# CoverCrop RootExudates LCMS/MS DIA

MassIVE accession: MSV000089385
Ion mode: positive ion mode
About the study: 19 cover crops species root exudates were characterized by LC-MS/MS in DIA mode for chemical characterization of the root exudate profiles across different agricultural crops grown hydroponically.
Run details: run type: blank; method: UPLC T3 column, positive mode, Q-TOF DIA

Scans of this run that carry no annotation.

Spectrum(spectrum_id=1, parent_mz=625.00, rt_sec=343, productMz=np.array([84.960, 97.969, 98.962, 100.076, 140.069, 201.047, 279.094, 301.074, 349.201, 362.188]), rel_int=np.array([1000, 198, 104, 117, 111, 621, 558, 119, 161, 121]))

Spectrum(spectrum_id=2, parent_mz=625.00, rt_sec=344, productMz=np.array([84.960, 97.969, 98.962, 100.076, 201.047, 279.095, 280.097, 301.076, 349.199, 362.187]), rel_int=np.array([1000, 214, 88, 123, 578, 475, 91, 148, 124, 123]))

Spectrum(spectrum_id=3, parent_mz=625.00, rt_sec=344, productMz=np.array([84.960, 91.054, 97.969, 98.963, 100.076, 140.069, 201.047, 279.094, 301.075, 349.199]), rel_int=np.array([1000, 108, 199, 107, 132, 96, 664, 622, 137, 112]))

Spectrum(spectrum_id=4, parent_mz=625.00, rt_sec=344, productMz=np.array([84.960, 91.055, 96.961, 97.969, 98.963, 100.076, 201.046, 279.094, 301.076, 349.199]), rel_int=np.array([1000, 103, 94, 201, 109, 119, 570, 525, 157, 117]))

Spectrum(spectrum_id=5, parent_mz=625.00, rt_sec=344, productMz=np.array([84.960, 97.969, 98.962, 100.076, 201.047, 229.144, 279.093, 301.073, 349.200, 582.323]), rel_int=np.array([1000, 219, 108, 139, 631, 115, 632, 130, 147, 124]))

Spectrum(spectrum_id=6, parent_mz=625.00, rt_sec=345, productMz=np.array([84.960, 96.961, 97.969, 100.077, 201.047, 279.093, 301.078, 349.201, 582.319, 582.825]), rel_int=np.array([1000, 108, 191, 134, 527, 444, 130, 145, 163, 134]))

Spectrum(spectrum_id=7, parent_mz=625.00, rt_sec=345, productMz=np.array([84.960, 97.970, 98.961, 100.076, 201.047, 279.093, 301.076, 349.200, 582.321, 582.821]), rel_int=np.array([1000, 237, 112, 112, 546, 542, 155, 131, 277, 154]))

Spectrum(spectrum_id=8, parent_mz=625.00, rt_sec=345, productMz=np.array([84.960, 97.969, 98.963, 100.076, 140.069, 201.047, 279.093, 301.075, 582.321, 582.821]), rel_int=np.array([1000, 234, 122, 106, 110, 476, 589, 141, 276, 154]))

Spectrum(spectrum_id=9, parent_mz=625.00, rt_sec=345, productMz=np.array([84.960, 97.969, 100.076, 201.047, 279.094, 301.077, 315.180, 349.198, 582.322, 582.824]), rel_int=np.array([1000, 225, 109, 627, 586, 153, 105, 139, 289, 113]))

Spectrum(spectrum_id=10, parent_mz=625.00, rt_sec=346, productMz=np.array([84.960, 91.055, 97.968, 140.069, 201.046, 279.094, 301.077, 315.178, 349.199, 582.320]), rel_int=np.array([1000, 107, 199, 113, 513, 572, 148, 130, 123, 195]))

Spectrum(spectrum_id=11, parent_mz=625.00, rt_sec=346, productMz=np.array([84.960, 96.962, 97.969, 98.961, 201.047, 279.094, 301.073, 315.178, 349.197, 582.321]), rel_int=np.array([1000, 125, 191, 88, 538, 526, 98, 157, 125, 126]))

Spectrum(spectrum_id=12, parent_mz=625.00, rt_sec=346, productMz=np.array([84.960, 91.055, 97.969, 98.963, 100.076, 201.047, 279.094, 301.076, 315.179, 349.201]), rel_int=np.array([1000, 101, 182, 112, 93, 477, 552, 143, 167, 118]))

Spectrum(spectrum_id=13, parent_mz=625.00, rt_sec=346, productMz=np.array([84.960, 91.054, 97.970, 98.961, 100.077, 201.046, 279.094, 301.076, 315.178, 349.198]), rel_int=np.array([1000, 120, 264, 132, 147, 542, 523, 154, 218, 111]))

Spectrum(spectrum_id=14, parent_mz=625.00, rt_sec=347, productMz=np.array([84.960, 91.055, 96.962, 97.969, 100.075, 201.046, 279.094, 301.074, 315.179, 349.196]), rel_int=np.array([1000, 89, 103, 180, 93, 466, 482, 106, 191, 108]))

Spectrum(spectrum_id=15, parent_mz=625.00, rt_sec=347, productMz=np.array([84.960, 96.962, 97.969, 98.961, 201.046, 279.095, 301.075, 315.179, 349.197, 373.221]), rel_int=np.array([1000, 106, 194, 90, 444, 521, 151, 230, 112, 136]))

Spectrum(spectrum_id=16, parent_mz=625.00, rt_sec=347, productMz=np.array([84.960, 97.969, 98.962, 201.046, 279.094, 301.077, 315.178, 349.199, 373.221, 519.278]), rel_int=np.array([1000, 177, 123, 495, 558, 154, 171, 141, 221, 208]))

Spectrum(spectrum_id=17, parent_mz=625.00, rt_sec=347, productMz=np.array([84.960, 96.962, 97.969, 201.047, 279.094, 301.079, 315.178, 349.199, 373.221, 519.278]), rel_int=np.array([1000, 104, 189, 437, 546, 145, 212, 127, 223, 415]))

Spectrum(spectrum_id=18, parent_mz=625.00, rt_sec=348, productMz=np.array([84.960, 97.968, 98.963, 201.046, 279.094, 301.077, 315.178, 349.199, 373.221, 519.278]), rel_int=np.array([1000, 164, 142, 497, 552, 142, 222, 127, 246, 658]))

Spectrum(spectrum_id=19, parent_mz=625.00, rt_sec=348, productMz=np.array([84.960, 97.969, 201.047, 279.094, 297.077, 315.179, 349.200, 373.219, 519.278, 520.281]), rel_int=np.array([1000, 233, 520, 553, 145, 148, 153, 159, 905, 165]))

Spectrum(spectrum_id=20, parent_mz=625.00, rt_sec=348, productMz=np.array([84.960, 97.969, 201.047, 279.093, 297.076, 301.074, 315.181, 349.198, 519.278, 520.282]), rel_int=np.array([961, 226, 508, 590, 307, 135, 111, 122, 1000, 170]))

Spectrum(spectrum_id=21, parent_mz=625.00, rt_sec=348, productMz=np.array([84.960, 97.969, 98.962, 178.933, 201.047, 279.095, 297.075, 349.200, 519.278, 520.281]), rel_int=np.array([1000, 223, 110, 164, 491, 521, 519, 135, 863, 170]))

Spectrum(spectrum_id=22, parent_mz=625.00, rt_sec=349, productMz=np.array([84.960, 97.970, 178.933, 201.047, 279.095, 291.059, 297.075, 301.076, 519.278, 604.337]), rel_int=np.array([1000, 187, 267, 535, 584, 149, 710, 119, 608, 148]))

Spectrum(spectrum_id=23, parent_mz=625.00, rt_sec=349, productMz=np.array([84.960, 97.969, 178.933, 201.047, 279.094, 291.060, 297.075, 301.076, 519.277, 604.333]), rel_int=np.array([1000, 183, 303, 594, 607, 198, 844, 163, 319, 177]))

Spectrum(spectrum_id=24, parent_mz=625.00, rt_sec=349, productMz=np.array([84.960, 97.969, 178.932, 201.046, 279.094, 291.056, 297.075, 301.077, 519.277, 604.335]), rel_int=np.array([1000, 236, 317, 572, 578, 169, 868, 176, 170, 259]))

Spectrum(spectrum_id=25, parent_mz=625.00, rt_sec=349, productMz=np.array([84.960, 97.969, 178.933, 201.047, 246.244, 279.094, 291.059, 297.075, 604.336, 604.840]), rel_int=np.array([1000, 217, 248, 530, 315, 524, 159, 741, 243, 150]))

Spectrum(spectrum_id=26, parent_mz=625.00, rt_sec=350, productMz=np.array([84.960, 97.969, 178.932, 201.047, 246.243, 279.094, 297.074, 301.076, 349.198, 604.334]), rel_int=np.array([1000, 192, 188, 425, 624, 534, 441, 120, 123, 168]))

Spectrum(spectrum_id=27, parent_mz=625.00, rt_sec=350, productMz=np.array([84.960, 97.970, 201.047, 246.244, 247.244, 279.094, 291.061, 297.075, 301.075, 349.199]), rel_int=np.array([1000, 225, 493, 994, 119, 552, 134, 285, 141, 161]))

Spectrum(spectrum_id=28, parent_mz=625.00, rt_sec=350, productMz=np.array([84.960, 97.970, 201.047, 228.234, 246.243, 247.248, 279.093, 297.075, 299.111, 349.198]), rel_int=np.array([792, 152, 412, 103, 1000, 144, 435, 132, 116, 104]))

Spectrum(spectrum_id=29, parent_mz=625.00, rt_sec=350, productMz=np.array([84.960, 97.969, 201.048, 228.234, 246.243, 247.246, 279.094, 299.112, 301.077, 349.199]), rel_int=np.array([719, 168, 331, 112, 1000, 122, 374, 151, 95, 97]))

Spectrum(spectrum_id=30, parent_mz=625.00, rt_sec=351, productMz=np.array([84.960, 97.969, 201.046, 228.233, 246.243, 247.247, 279.094, 299.109, 301.075, 349.200]), rel_int=np.array([750, 138, 310, 122, 1000, 128, 360, 229, 78, 93]))

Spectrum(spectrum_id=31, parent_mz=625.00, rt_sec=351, productMz=np.array([84.960, 97.969, 201.047, 228.233, 246.243, 247.246, 279.093, 299.110, 301.076, 349.199]), rel_int=np.array([774, 131, 399, 122, 1000, 111, 478, 345, 134, 109]))

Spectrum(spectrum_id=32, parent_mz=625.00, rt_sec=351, productMz=np.array([84.960, 97.969, 201.047, 228.233, 246.244, 247.247, 279.094, 299.110, 301.077, 349.198]), rel_int=np.array([903, 191, 425, 128, 1000, 125, 536, 512, 138, 106]))

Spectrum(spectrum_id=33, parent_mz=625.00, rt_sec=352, productMz=np.array([84.960, 97.970, 100.076, 201.047, 246.243, 255.157, 279.094, 299.110, 301.076, 349.199]), rel_int=np.array([1000, 219, 136, 656, 814, 151, 566, 666, 160, 139]))

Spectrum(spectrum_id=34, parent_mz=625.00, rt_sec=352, productMz=np.array([84.960, 91.055, 97.969, 100.077, 201.047, 246.242, 255.157, 279.094, 299.111, 301.077]), rel_int=np.array([1000, 121, 188, 132, 425, 425, 141, 400, 563, 119]))

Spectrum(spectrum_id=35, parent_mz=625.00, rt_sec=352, productMz=np.array([84.960, 91.054, 97.969, 100.077, 201.047, 246.244, 255.158, 279.094, 299.111, 301.077]), rel_int=np.array([1000, 140, 223, 142, 534, 380, 153, 650, 581, 150]))

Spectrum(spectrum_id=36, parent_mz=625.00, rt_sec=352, productMz=np.array([84.960, 96.962, 97.970, 201.046, 246.243, 255.157, 279.093, 299.110, 301.076, 349.199]), rel_int=np.array([1000, 115, 207, 520, 189, 152, 602, 432, 175, 172]))

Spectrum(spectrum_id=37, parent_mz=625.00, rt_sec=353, productMz=np.array([84.960, 91.055, 97.969, 100.075, 201.047, 246.244, 255.157, 279.093, 299.110, 349.200]), rel_int=np.array([1000, 135, 202, 117, 554, 135, 130, 567, 260, 150]))

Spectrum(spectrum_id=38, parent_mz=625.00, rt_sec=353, productMz=np.array([84.960, 91.056, 97.970, 100.077, 119.088, 201.047, 279.095, 299.111, 301.074, 349.198]), rel_int=np.array([1000, 181, 241, 142, 113, 446, 469, 174, 102, 190]))

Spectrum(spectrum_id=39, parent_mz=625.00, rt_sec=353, productMz=np.array([84.960, 91.055, 97.967, 98.963, 100.076, 201.046, 255.156, 279.093, 301.076, 349.198]), rel_int=np.array([1000, 182, 170, 110, 115, 542, 112, 572, 134, 126]))

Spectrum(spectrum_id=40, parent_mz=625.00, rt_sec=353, productMz=np.array([84.959, 91.054, 97.969, 98.963, 100.076, 201.046, 279.094, 301.076, 349.201, 401.215]), rel_int=np.array([1000, 155, 192, 130, 133, 489, 546, 172, 170, 224]))

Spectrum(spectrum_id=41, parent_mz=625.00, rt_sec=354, productMz=np.array([84.960, 91.054, 97.969, 201.046, 279.094, 280.098, 301.076, 347.184, 349.198, 401.217]), rel_int=np.array([1000, 146, 226, 532, 498, 99, 169, 114, 159, 294]))

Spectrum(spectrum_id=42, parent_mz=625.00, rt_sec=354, productMz=np.array([84.960, 91.054, 97.969, 201.047, 229.142, 279.095, 301.075, 347.184, 349.198, 401.215]), rel_int=np.array([1000, 130, 216, 545, 114, 579, 156, 121, 195, 263]))

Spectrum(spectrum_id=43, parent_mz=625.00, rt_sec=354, productMz=np.array([84.960, 91.055, 97.969, 201.046, 279.095, 301.076, 347.182, 349.199, 401.215, 563.305]), rel_int=np.array([1000, 123, 216, 590, 594, 152, 138, 189, 208, 162]))

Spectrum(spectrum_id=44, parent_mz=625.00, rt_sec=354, productMz=np.array([84.960, 96.962, 97.969, 201.047, 279.094, 301.078, 347.185, 349.198, 401.217, 563.304]), rel_int=np.array([1000, 103, 189, 565, 542, 172, 113, 162, 166, 311]))

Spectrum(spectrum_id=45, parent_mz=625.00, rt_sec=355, productMz=np.array([84.960, 97.969, 100.077, 201.047, 279.094, 301.077, 347.184, 349.201, 401.215, 563.304]), rel_int=np.array([1000, 185, 119, 452, 606, 157, 116, 154, 116, 304]))

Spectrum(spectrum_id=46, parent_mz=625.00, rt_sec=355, productMz=np.array([84.959, 97.968, 98.962, 100.076, 201.047, 279.094, 301.077, 347.184, 349.199, 563.305]), rel_int=np.array([1000, 194, 107, 107, 454, 508, 141, 138, 147, 367]))

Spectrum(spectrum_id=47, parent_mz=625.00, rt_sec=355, productMz=np.array([84.960, 96.962, 97.968, 98.962, 201.046, 279.094, 301.076, 347.183, 349.200, 563.307]), rel_int=np.array([1000, 103, 205, 150, 535, 570, 117, 154, 155, 260]))

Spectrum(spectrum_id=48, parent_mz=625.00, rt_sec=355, productMz=np.array([84.960, 97.969, 100.076, 201.047, 279.095, 301.077, 347.182, 349.197, 417.246, 563.309]), rel_int=np.array([1000, 220, 111, 562, 541, 172, 130, 174, 168, 182]))

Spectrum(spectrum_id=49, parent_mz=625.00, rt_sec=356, productMz=np.array([84.960, 97.969, 100.076, 201.047, 279.094, 301.075, 347.184, 349.199, 417.246, 563.307]), rel_int=np.array([1000, 227, 149, 590, 601, 157, 145, 171, 265, 131]))

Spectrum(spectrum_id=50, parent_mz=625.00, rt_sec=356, productMz=np.array([84.960, 91.054, 97.969, 98.963, 100.077, 201.047, 279.094, 301.076, 349.199, 417.247]), rel_int=np.array([1000, 88, 238, 96, 113, 476, 452, 123, 148, 216]))

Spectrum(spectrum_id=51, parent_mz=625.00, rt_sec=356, productMz=np.array([84.960, 97.968, 100.076, 201.046, 279.093, 301.077, 347.184, 349.199, 417.245, 557.169]), rel_int=np.array([1000, 211, 112, 563, 482, 160, 167, 184, 168, 115]))

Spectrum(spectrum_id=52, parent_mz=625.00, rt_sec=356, productMz=np.array([84.960, 96.962, 97.968, 201.047, 279.095, 301.076, 347.182, 349.198, 417.247, 557.164]), rel_int=np.array([1000, 108, 159, 536, 550, 147, 132, 162, 131, 161]))

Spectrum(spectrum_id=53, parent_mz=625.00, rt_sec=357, productMz=np.array([84.960, 97.969, 100.076, 201.047, 229.142, 279.094, 301.076, 347.183, 349.201, 557.162]), rel_int=np.array([1000, 184, 129, 603, 122, 484, 144, 152, 170, 132]))

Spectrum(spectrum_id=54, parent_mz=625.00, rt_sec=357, productMz=np.array([84.960, 91.055, 97.969, 100.076, 201.047, 279.094, 301.076, 347.181, 349.198, 557.164]), rel_int=np.array([1000, 100, 191, 117, 613, 518, 134, 125, 159, 226]))

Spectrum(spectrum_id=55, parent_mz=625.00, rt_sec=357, productMz=np.array([84.960, 97.969, 98.963, 201.046, 279.094, 301.076, 305.172, 347.186, 349.200, 557.164]), rel_int=np.array([1000, 254, 101, 561, 525, 159, 96, 142, 182, 279]))

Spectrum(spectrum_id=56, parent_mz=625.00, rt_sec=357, productMz=np.array([84.960, 97.969, 98.962, 100.077, 201.046, 279.094, 301.077, 347.184, 349.201, 557.164]), rel_int=np.array([1000, 205, 98, 135, 590, 589, 152, 141, 208, 224]))

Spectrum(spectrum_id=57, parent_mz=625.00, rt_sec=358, productMz=np.array([84.960, 91.054, 97.969, 100.076, 201.047, 279.092, 301.074, 347.185, 349.201, 557.163]), rel_int=np.array([1000, 103, 206, 113, 489, 498, 118, 117, 164, 174]))

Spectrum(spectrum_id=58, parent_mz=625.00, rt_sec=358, productMz=np.array([84.960, 97.969, 98.963, 100.076, 201.047, 279.094, 301.076, 347.184, 349.198, 557.162]), rel_int=np.array([1000, 164, 107, 120, 480, 549, 137, 110, 150, 120]))

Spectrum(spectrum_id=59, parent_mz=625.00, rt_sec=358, productMz=np.array([84.960, 96.962, 97.969, 98.962, 100.076, 201.047, 279.094, 301.076, 347.183, 349.198]), rel_int=np.array([1000, 111, 206, 120, 121, 473, 587, 121, 102, 164]))

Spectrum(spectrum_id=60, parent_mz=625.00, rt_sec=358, productMz=np.array([84.960, 97.969, 98.963, 100.076, 201.048, 279.095, 280.098, 301.077, 349.198, 389.254]), rel_int=np.array([1000, 177, 120, 113, 538, 550, 97, 162, 174, 84]))

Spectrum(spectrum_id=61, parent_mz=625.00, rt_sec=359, productMz=np.array([84.960, 97.969, 98.962, 100.076, 140.069, 201.047, 279.094, 301.074, 349.200, 389.253]), rel_int=np.array([1000, 212, 122, 116, 99, 499, 565, 151, 186, 102]))

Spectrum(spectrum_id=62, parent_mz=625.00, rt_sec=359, productMz=np.array([84.960, 91.054, 97.970, 100.076, 201.047, 279.094, 301.076, 349.198, 366.225, 389.252]), rel_int=np.array([1000, 107, 192, 119, 507, 563, 155, 158, 110, 114]))

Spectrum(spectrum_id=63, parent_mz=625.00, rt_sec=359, productMz=np.array([84.960, 97.968, 98.961, 100.076, 201.047, 279.095, 301.077, 349.198, 366.224, 389.252]), rel_int=np.array([1000, 182, 111, 148, 496, 518, 163, 177, 115, 136]))

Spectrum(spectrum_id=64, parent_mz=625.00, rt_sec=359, productMz=np.array([84.960, 97.969, 98.962, 100.076, 201.047, 279.095, 301.076, 349.199, 366.228, 389.253]), rel_int=np.array([1000, 175, 122, 122, 567, 634, 153, 175, 129, 238]))

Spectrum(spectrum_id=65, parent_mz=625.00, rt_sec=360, productMz=np.array([84.960, 91.054, 96.963, 97.969, 201.047, 279.093, 301.076, 349.198, 366.226, 389.252]), rel_int=np.array([1000, 122, 119, 201, 486, 477, 130, 166, 100, 295]))

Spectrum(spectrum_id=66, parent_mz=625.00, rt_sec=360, productMz=np.array([84.960, 91.055, 97.969, 98.962, 100.076, 201.047, 279.094, 301.076, 349.197, 389.250]), rel_int=np.array([1000, 100, 197, 130, 100, 473, 566, 130, 170, 290]))

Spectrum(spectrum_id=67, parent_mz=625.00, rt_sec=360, productMz=np.array([84.960, 97.969, 98.962, 124.088, 201.046, 279.094, 301.075, 349.198, 389.253, 607.328]), rel_int=np.array([1000, 204, 109, 84, 496, 507, 163, 149, 354, 89]))

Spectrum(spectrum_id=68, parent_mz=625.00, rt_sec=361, productMz=np.array([84.960, 91.054, 97.970, 100.075, 201.047, 279.093, 301.076, 349.198, 389.251, 607.331]), rel_int=np.array([1000, 100, 266, 100, 513, 520, 120, 167, 350, 180]))

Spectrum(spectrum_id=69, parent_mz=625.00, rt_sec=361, productMz=np.array([84.960, 97.970, 98.963, 100.077, 201.047, 279.094, 301.075, 349.199, 389.252, 607.332]), rel_int=np.array([1000, 238, 113, 124, 484, 513, 145, 177, 389, 169]))

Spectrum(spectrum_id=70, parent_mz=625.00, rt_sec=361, productMz=np.array([84.960, 91.055, 97.969, 100.076, 201.047, 279.093, 301.076, 349.198, 389.251, 607.337]), rel_int=np.array([1000, 105, 177, 121, 533, 554, 167, 167, 460, 139]))

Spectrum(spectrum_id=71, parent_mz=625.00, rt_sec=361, productMz=np.array([84.960, 96.962, 97.969, 100.076, 201.047, 279.094, 301.076, 349.198, 389.251, 607.330]), rel_int=np.array([1000, 92, 242, 145, 508, 539, 120, 141, 621, 137]))

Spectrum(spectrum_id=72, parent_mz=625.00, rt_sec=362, productMz=np.array([84.960, 97.968, 98.962, 100.076, 201.046, 279.095, 301.077, 349.198, 389.251, 445.244]), rel_int=np.array([1000, 157, 120, 127, 436, 562, 150, 147, 608, 170]))

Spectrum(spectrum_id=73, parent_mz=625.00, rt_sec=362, productMz=np.array([84.960, 97.969, 98.962, 201.047, 279.094, 301.074, 349.197, 389.252, 390.256, 445.241]), rel_int=np.array([1000, 160, 117, 524, 634, 99, 175, 661, 95, 196]))

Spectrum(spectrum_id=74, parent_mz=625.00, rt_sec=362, productMz=np.array([84.960, 96.961, 97.970, 100.077, 201.047, 279.094, 349.196, 389.250, 445.243, 601.189]), rel_int=np.array([1000, 120, 178, 132, 458, 511, 165, 710, 195, 139]))

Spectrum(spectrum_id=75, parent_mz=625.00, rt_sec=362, productMz=np.array([84.960, 97.969, 201.046, 266.173, 279.094, 301.075, 349.199, 389.251, 445.242, 601.191]), rel_int=np.array([1000, 227, 405, 126, 473, 112, 158, 693, 164, 194]))

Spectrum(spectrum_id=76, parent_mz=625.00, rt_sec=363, productMz=np.array([84.960, 97.969, 98.962, 201.047, 266.173, 279.094, 301.076, 349.199, 389.251, 601.192]), rel_int=np.array([1000, 178, 133, 548, 223, 493, 160, 203, 739, 327]))

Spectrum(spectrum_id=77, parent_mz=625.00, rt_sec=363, productMz=np.array([84.960, 97.969, 201.048, 266.173, 279.094, 301.075, 349.200, 389.251, 390.256, 601.190]), rel_int=np.array([1000, 215, 603, 249, 571, 143, 205, 774, 131, 537]))

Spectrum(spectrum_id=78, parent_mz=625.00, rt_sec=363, productMz=np.array([84.960, 97.970, 100.076, 201.047, 266.174, 279.094, 349.197, 389.252, 601.188, 602.196]), rel_int=np.array([1000, 205, 135, 549, 306, 573, 158, 848, 716, 174]))

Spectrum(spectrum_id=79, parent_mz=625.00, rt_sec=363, productMz=np.array([84.960, 97.970, 201.046, 266.173, 279.094, 301.075, 389.250, 390.254, 601.188, 602.194]), rel_int=np.array([954, 210, 461, 197, 564, 143, 817, 130, 1000, 266]))

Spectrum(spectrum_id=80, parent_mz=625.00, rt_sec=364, productMz=np.array([84.960, 97.970, 100.077, 201.047, 279.095, 301.075, 389.252, 461.273, 601.190, 602.194]), rel_int=np.array([725, 143, 101, 380, 399, 118, 722, 112, 1000, 258]))

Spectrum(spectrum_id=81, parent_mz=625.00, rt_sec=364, productMz=np.array([84.960, 97.968, 201.047, 279.094, 301.077, 349.200, 389.251, 390.257, 601.189, 602.193]), rel_int=np.array([681, 125, 347, 354, 76, 86, 605, 90, 1000, 266]))

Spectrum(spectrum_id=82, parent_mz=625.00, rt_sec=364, productMz=np.array([84.960, 97.970, 100.077, 201.047, 279.094, 301.076, 349.197, 389.251, 601.190, 602.194]), rel_int=np.array([786, 146, 93, 449, 428, 99, 96, 624, 1000, 256]))

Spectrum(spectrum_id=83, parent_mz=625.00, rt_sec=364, productMz=np.array([84.960, 97.970, 98.963, 201.047, 279.094, 301.076, 349.199, 389.252, 601.190, 602.195]), rel_int=np.array([979, 208, 134, 497, 521, 145, 153, 691, 1000, 210]))

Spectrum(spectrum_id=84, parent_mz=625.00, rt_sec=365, productMz=np.array([84.960, 97.969, 98.962, 201.047, 279.094, 301.075, 349.199, 389.252, 601.191, 602.193]), rel_int=np.array([1000, 187, 117, 512, 485, 125, 134, 688, 555, 154]))

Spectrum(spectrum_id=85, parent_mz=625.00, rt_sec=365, productMz=np.array([84.960, 97.970, 98.962, 100.075, 201.047, 279.094, 301.074, 349.199, 389.251, 601.189]), rel_int=np.array([1000, 236, 115, 112, 483, 515, 105, 131, 573, 340]))

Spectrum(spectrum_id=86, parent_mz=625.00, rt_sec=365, productMz=np.array([84.960, 91.054, 97.969, 98.963, 100.076, 201.046, 279.094, 349.200, 389.251, 601.190]), rel_int=np.array([1000, 116, 208, 140, 124, 510, 528, 140, 657, 168]))

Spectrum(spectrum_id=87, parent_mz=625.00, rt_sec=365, productMz=np.array([84.960, 96.962, 97.969, 98.963, 100.076, 201.047, 279.095, 301.075, 349.198, 389.251]), rel_int=np.array([1000, 117, 215, 123, 95, 472, 431, 146, 135, 506]))

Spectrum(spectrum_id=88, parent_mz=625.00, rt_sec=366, productMz=np.array([84.960, 97.970, 98.962, 100.076, 201.047, 279.094, 301.077, 349.199, 389.251, 469.244]), rel_int=np.array([1000, 207, 119, 97, 536, 574, 164, 121, 464, 109]))

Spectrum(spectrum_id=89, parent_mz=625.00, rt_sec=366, productMz=np.array([84.960, 97.969, 98.962, 100.076, 201.047, 279.094, 280.096, 301.076, 349.198, 389.252]), rel_int=np.array([1000, 137, 112, 143, 667, 654, 107, 149, 119, 291]))

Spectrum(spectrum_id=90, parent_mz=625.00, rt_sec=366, productMz=np.array([84.960, 91.055, 97.968, 98.962, 100.075, 201.047, 279.094, 301.076, 349.200, 389.253]), rel_int=np.array([1000, 97, 175, 119, 98, 528, 537, 110, 147, 210]))

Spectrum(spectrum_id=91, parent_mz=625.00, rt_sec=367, productMz=np.array([84.960, 96.962, 97.969, 98.963, 201.047, 279.094, 301.076, 349.200, 389.253, 441.207]), rel_int=np.array([1000, 89, 175, 108, 479, 509, 140, 152, 186, 81]))

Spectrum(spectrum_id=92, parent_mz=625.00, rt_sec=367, productMz=np.array([84.960, 96.961, 97.969, 98.963, 100.076, 201.047, 279.093, 301.076, 349.197, 389.252]), rel_int=np.array([1000, 105, 204, 125, 98, 485, 439, 114, 106, 132]))

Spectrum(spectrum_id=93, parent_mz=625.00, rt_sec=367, productMz=np.array([84.960, 91.055, 97.969, 98.963, 100.077, 201.046, 279.093, 349.198, 387.236, 389.251]), rel_int=np.array([1000, 88, 190, 112, 141, 521, 488, 118, 87, 128]))

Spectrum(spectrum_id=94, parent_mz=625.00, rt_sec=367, productMz=np.array([84.960, 97.969, 98.963, 100.075, 201.047, 279.094, 301.077, 349.198, 387.235, 389.251]), rel_int=np.array([1000, 211, 133, 114, 514, 543, 155, 134, 116, 109]))

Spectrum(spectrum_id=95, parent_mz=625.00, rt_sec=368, productMz=np.array([84.960, 97.969, 98.963, 100.076, 201.047, 229.142, 279.094, 301.077, 349.198, 387.235]), rel_int=np.array([1000, 163, 109, 106, 435, 89, 468, 126, 92, 97]))

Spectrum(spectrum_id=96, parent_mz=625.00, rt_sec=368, productMz=np.array([84.960, 96.960, 97.969, 98.963, 201.047, 229.142, 279.094, 301.077, 349.200, 387.236]), rel_int=np.array([1000, 100, 172, 148, 525, 106, 525, 158, 138, 122]))

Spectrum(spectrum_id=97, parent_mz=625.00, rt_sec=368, productMz=np.array([84.960, 97.969, 98.963, 100.076, 201.047, 279.094, 280.098, 301.077, 349.196, 387.234]), rel_int=np.array([1000, 185, 103, 104, 538, 626, 94, 158, 103, 95]))

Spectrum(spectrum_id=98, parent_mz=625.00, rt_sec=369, productMz=np.array([84.960, 91.055, 97.969, 98.962, 100.075, 201.047, 229.143, 279.093, 349.196, 387.237]), rel_int=np.array([1000, 74, 183, 144, 83, 458, 99, 465, 108, 103]))

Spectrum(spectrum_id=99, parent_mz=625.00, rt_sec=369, productMz=np.array([84.960, 97.969, 100.075, 201.046, 203.063, 279.094, 301.076, 347.183, 349.200, 387.237]), rel_int=np.array([1000, 181, 110, 528, 104, 540, 180, 97, 129, 106]))

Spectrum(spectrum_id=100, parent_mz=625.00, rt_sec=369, productMz=np.array([84.960, 97.968, 98.962, 100.076, 201.047, 203.062, 229.143, 279.094, 301.076, 349.200]), rel_int=np.array([1000, 155, 118, 109, 438, 142, 102, 486, 138, 117]))
